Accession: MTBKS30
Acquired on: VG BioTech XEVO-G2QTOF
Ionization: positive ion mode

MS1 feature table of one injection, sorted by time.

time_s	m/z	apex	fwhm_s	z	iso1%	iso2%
102	138.093	2.6e2	1	-	-	-
102	205.953	1.6e2	2	-	-	-
102	232.157	1.2e2	3	-	-	-
102	201.955	2.1e2	7	-	-	-
103	128.952	2.9e2	3	-	-	-
103	190.067	2.8e2	1	-	-	-
103	157.011	2.5e2	3	-	-	-
103	278.115	1.6e2	2	-	-	-
103	184.985	1.4e2	8	-	-	-
103	136.069	1.2e2	3	-	-	-
103	158.118	2.2e2	9	-	-	-
103	147.027	1.5e2	7	-	-	-
103	334.137	1.4e2	4	-	-	-
103	172.059	1.3e2	3	-	-	-
104	172.062	1.4e2	3	-	-	-
104	143.959	1.6e2	9	-	-	-
104	116.068	1.4e2	4	-	-	-
104	85.029	1.3e2	4	-	-	-
105	277.070	4.1e2	4	-	-	-
105	251.643	3.1e2	9	-	-	-
105	292.027	2.7e2	3	-	-	-
105	227.138	1.5e2	7	-	-	-
105	242.063	1.4e2	6	-	-	-
105	230.980	1.4e2	5	-	-	-
105	165.058	4.2e2	6	-	-	-
105	101.022	3.7e2	2	-	-	-
105	242.626	3.0e2	7	-	-	-
106	147.043	1.8e2	7	-	-	-
106	410.053	1.5e2	5	-	-	-
106	234.114	1.3e2	8	-	-	-
106	128.107	1.3e2	6	-	-	-
107	139.000	2.0e2	12	-	-	-
107	166.071	1.3e2	4	-	-	-
108	308.195	4.3e2	5	-	-	-
108	176.093	4.2e2	6	-	-	-
108	307.088	4.0e2	6	-	-	-
108	230.165	2.1e2	7	-	-	-
108	111.020	1.7e2	9	-	-	-
108	130.085	1.6e2	5	-	-	-
108	484.206	1.6e2	6	-	-	-
108	158.124	1.3e2	7	-	-	-
109	139.091	1.6e2	6	-	-	-
109	484.219	1.2e2	9	-	-	-
110	128.950	2.9e2	7	-	-	-
110	171.149	1.3e2	7	-	-	-
111	202.951	2.3e2	7	-	-	-
111	322.110	1.7e2	3	-	-	-
111	416.192	1.6e2	3	-	-	-
111	299.165	1.5e2	3	-	-	-
111	146.060	2.0e2	6	-	-	-
111	135.047	1.9e2	7	-	-	-
111	188.123	1.6e2	3	-	-	-
111	153.054	1.5e2	4	-	-	-
111	322.089	1.2e2	4	-	-	-
112	385.091	2.3e2	4	-	-	-
112	242.162	1.8e2	8	-	-	-
112	171.998	1.5e2	7	-	-	-
112	339.074	1.5e2	4	-	-	-
112	136.062	1.2e2	2	-	-	-
112	268.104	2.8e2	4	-	-	-
112	156.064	1.2e2	8	-	-	-
113	212.092	4.1e2	2	-	-	-
113	125.062	1.9e2	6	-	-	-
113	188.132	1.9e2	5	-	-	-
113	143.033	1.9e2	10	-	-	-
113	206.103	1.8e2	3	-	-	-
113	306.103	2.3e2	2	-	-	-
113	212.055	2.2e2	6	-	-	-
113	251.142	2.0e2	5	-	-	-
113	154.050	1.8e2	2	-	-	-
113	115.038	1.4e2	4	-	-	-
114	242.155	2.8e2	12	-	-	-
114	152.057	2.7e2	5	-	-	-
114	199.988	1.7e2	12	-	-	-
114	139.005	1.6e2	2	-	-	-
114	98.060	1.2e2	6	-	-	-
114	144.102	1.8e2	8	-	-	-
115	120.080	1.9e2	7	-	-	-
115	292.044	1.7e2	4	-	-	-
117	176.036	2.1e2	7	-	-	-
117	183.066	2.1e2	7	-	-	-
117	348.129	1.8e2	5	-	-	-
117	187.061	1.6e2	8	-	-	-
117	186.078	1.5e2	4	-	-	-
117	171.066	1.4e2	4	-	-	-
117	322.148	1.4e2	5	-	-	-
117	178.087	4.0e2	5	-	-	-
117	181.049	3.6e2	5	-	-	-
117	139.038	3.3e2	5	-	-	-
117	121.060	2.3e2	3	-	-	-
117	202.950	2.2e2	6	-	-	-
117	160.096	1.3e2	6	-	-	-
117	265.157	1.9e2	5	-	-	-
117	156.968	1.4e2	3	-	-	-
118	325.132	4.9e2	5	-	-	-
118	145.048	2.7e2	7	-	-	-
118	326.140	2.1e2	4	-	-	-
118	154.992	2.0e2	3	-	-	-
118	253.126	2.0e2	2	-	-	-
118	412.045	1.4e2	5	-	-	-
118	129.055	1.2e2	10	-	-	-
118	302.087	3.4e2	5	-	-	-
118	138.091	3.0e2	4	-	-	-
118	220.067	1.8e2	7	-	-	-
118	422.211	1.3e2	2	-	-	-
118	216.084	1.3e2	4	-	-	-
119	259.074	4.2e2	6	-	-	-
119	306.039	3.1e2	3	-	-	-
119	146.058	2.9e2	4	-	-	-
119	165.054	4.5e2	6	-	-	-
119	169.975	2.6e2	10	-	-	-
119	151.039	2.6e2	3	-	-	-
119	182.984	2.2e2	11	-	-	-
119	171.993	1.9e2	20	-	-	-
119	249.121	1.7e2	5	-	-	-
119	188.094	1.4e2	11	-	-	-
119	131.072	1.3e2	3	-	-	-
119	184.058	1.3e2	8	-	-	-
119	349.094	1.2e2	9	-	-	-
120	211.062	4.9e2	5	-	-	-
120	137.060	4.2e2	4	-	-	-
120	123.043	3.2e2	4	-	-	-
120	254.161	2.9e2	2	-	-	-
120	294.153	2.3e2	5	-	-	-
120	125.066	1.6e2	4	-	-	-
120	205.072	1.5e2	3	-	-	-
120	113.964	1.5e2	7	-	-	-
120	96.962	1.4e2	3	-	-	-
120	337.090	1.2e2	4	-	-	-
120	369.059	1.2e2	5	-	-	-
121	164.044	2.7e2	5	-	-	-
121	307.048	1.9e2	6	-	-	-
121	144.100	1.7e2	6	-	-	-
121	135.069	1.6e2	7	-	-	-
121	173.567	1.6e2	2	-	-	-
121	306.098	3.1e2	5	-	-	-
121	330.120	2.5e2	4	-	-	-
121	233.979	1.8e2	6	-	-	-
121	120.078	1.2e2	4	-	-	-
122	355.105	4.3e2	9	-	-	-
122	605.230	3.1e2	4	-	-	-
122	204.068	1.5e2	7	-	-	-
122	85.026	1.2e2	6	-	-	-
122	145.051	4.8e2	8	-	-	-
122	319.046	4.1e2	5	-	-	-
122	127.039	3.3e2	8	-	-	-
122	258.173	2.4e2	5	-	-	-
122	209.095	2.2e2	8	-	-	-
122	119.047	2.1e2	3	-	-	-
122	481.242	2.0e2	2	-	-	-
123	476.138	3.7e2	7	-	-	-
123	582.164	3.3e2	4	-	-	-
123	361.176	2.9e2	5	-	-	-
123	85.029	2.4e2	4	-	-	-
123	97.030	2.0e2	5	-	-	-
123	353.140	2.0e2	5	-	-	-
123	239.178	1.8e2	5	-	-	-
123	282.153	1.6e2	5	-	-	-
123	478.137	1.3e2	8	-	-	-
123	172.581	1.2e2	2	-	-	-
123	213.074	1.1e2	4	-	-	-
124	229.107	4.4e2	5	-	-	-
124	258.167	3.0e2	7	-	-	-
124	401.151	1.9e2	4	-	-	-
124	163.059	1.7e2	10	-	-	-
124	182.981	1.1e2	6	-	-	-
125	186.956	4.1e2	13	-	-	-
125	197.061	4.0e2	5	-	-	-
125	240.160	3.3e2	6	-	-	-
126	310.187	3.1e2	4	-	-	-
126	200.094	3.0e2	1	-	-	-
126	538.130	2.7e2	3	-	-	-
126	146.164	2.2e2	8	-	-	-
126	109.029	1.5e2	9	-	-	-
126	169.979	2.2e2	2	-	-	-
126	141.053	1.5e2	8	-	-	-
127	209.044	3.4e2	4	-	-	-
127	140.043	1.7e2	3	-	-	-
127	195.069	1.7e2	5	-	-	-
127	202.954	1.6e2	6	-	-	-
127	467.060	2.2e2	2	-	-	-
127	292.050	2.1e2	7	-	-	-
127	148.061	2.0e2	14	-	-	-
127	171.989	1.7e2	10	-	-	-
128	199.988	1.6e2	3	-	-	-
128	382.180	1.6e2	7	-	-	-
128	148.059	1.5e2	4	-	-	-
128	150.077	1.5e2	3	-	-	-
128	109.025	1.1e2	8	-	-	-
128	293.113	4.7e2	5	-	-	-
128	169.049	3.2e2	4	-	-	-
128	197.048	2.9e2	6	-	-	-
128	286.141	2.7e2	4	-	-	-
128	311.118	2.4e2	5	-	-	-
128	145.027	1.6e2	7	-	-	-
128	365.145	1.4e2	4	-	-	-
128	158.002	1.2e2	2	-	-	-
128	345.148	2.2e2	4	-	-	-
128	183.058	1.7e2	4	-	-	-
128	192.101	1.5e2	4	-	-	-
